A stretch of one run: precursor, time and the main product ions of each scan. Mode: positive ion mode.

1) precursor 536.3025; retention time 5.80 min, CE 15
MAJOR	225.085, 324.146, 324.155, 377.216, 423.218, 423.229, 536.303
MINOR	154.050, 179.080, 226.082, 278.145, 294.882, 306.144, 314.152, 325.148, 383.826, 405.209, 422.234, 424.227, 424.237, 431.499, 466.675

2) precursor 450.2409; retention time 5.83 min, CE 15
MAJOR	450.242
MINOR	116.841, 165.992, 182.125, 194.915, 209.936, 238.118, 245.835, 246.214, 280.160, 323.903, 324.783, 334.792, 363.995, 367.921, 375.374, 425.288, 430.230, 432.039, 434.050, 436.998, 442.284

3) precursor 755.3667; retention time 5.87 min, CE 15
MAJOR	120.083, 167.083, 184.074, 201.118, 204.109, 245.857, 272.176, 396.701, 398.199, 413.261, 467.041, 489.205, 502.304, 503.286, 525.265, 534.242, 641.311, 665.839, 680.834, 691.989, 715.020, 722.348

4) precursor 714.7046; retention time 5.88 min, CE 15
MAJOR	70.066, 177.108, 194.091, 203.112, 213.053, 273.089, 346.167, 404.186, 431.006, 525.303, 528.544, 532.275, 569.739, 575.493, 585.706, 623.864, 641.370, 666.624, 677.500, 685.270, 703.614, 707.829

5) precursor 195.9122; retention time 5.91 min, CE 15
MAJOR	113.963, 116.926, 136.090, 138.963, 140.941, 159.835, 176.039

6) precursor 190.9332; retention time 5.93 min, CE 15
MAJOR	109.113, 111.971, 138.045, 145.906, 151.022, 151.132, 167.916

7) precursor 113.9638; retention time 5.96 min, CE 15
MAJOR	50.016, 50.948, 51.906, 52.913, 53.009, 53.959, 56.080, 57.089, 71.959, 74.071, 79.963, 80.974, 89.929, 90.953, 104.098, 108.964, 111.097

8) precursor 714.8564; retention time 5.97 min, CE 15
MAJOR	86.095, 226.085, 321.888, 329.136, 425.198, 466.738, 487.204, 493.333, 502.578, 575.498, 576.486, 599.846, 631.309, 637.912, 639.651, 646.396, 656.881, 670.229, 681.683, 695.189, 703.370, 711.865

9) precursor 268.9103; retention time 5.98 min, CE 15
MAJOR	114.969, 115.962, 125.975, 128.911, 138.919, 139.865, 140.866, 140.894, 142.174, 144.094, 145.086, 148.120, 151.913, 151.921, 154.072, 166.928, 180.922, 189.944, 192.097, 198.934, 218.954, 265.810

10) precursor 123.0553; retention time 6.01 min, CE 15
MAJOR	57.538, 96.044

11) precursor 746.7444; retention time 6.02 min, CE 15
MAJOR	176.122, 238.089, 240.132, 272.169, 338.953, 456.253, 502.670, 564.560, 565.713, 568.717, 580.377, 601.862, 659.273, 662.348, 664.290, 665.026, 678.354, 680.259, 723.827, 727.336, 736.812, 742.045

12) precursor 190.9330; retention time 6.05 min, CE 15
MAJOR	93.043, 132.903, 135.045, 140.952, 148.961, 150.915, 178.084

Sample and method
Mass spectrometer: Waters SYNAPT G2-S
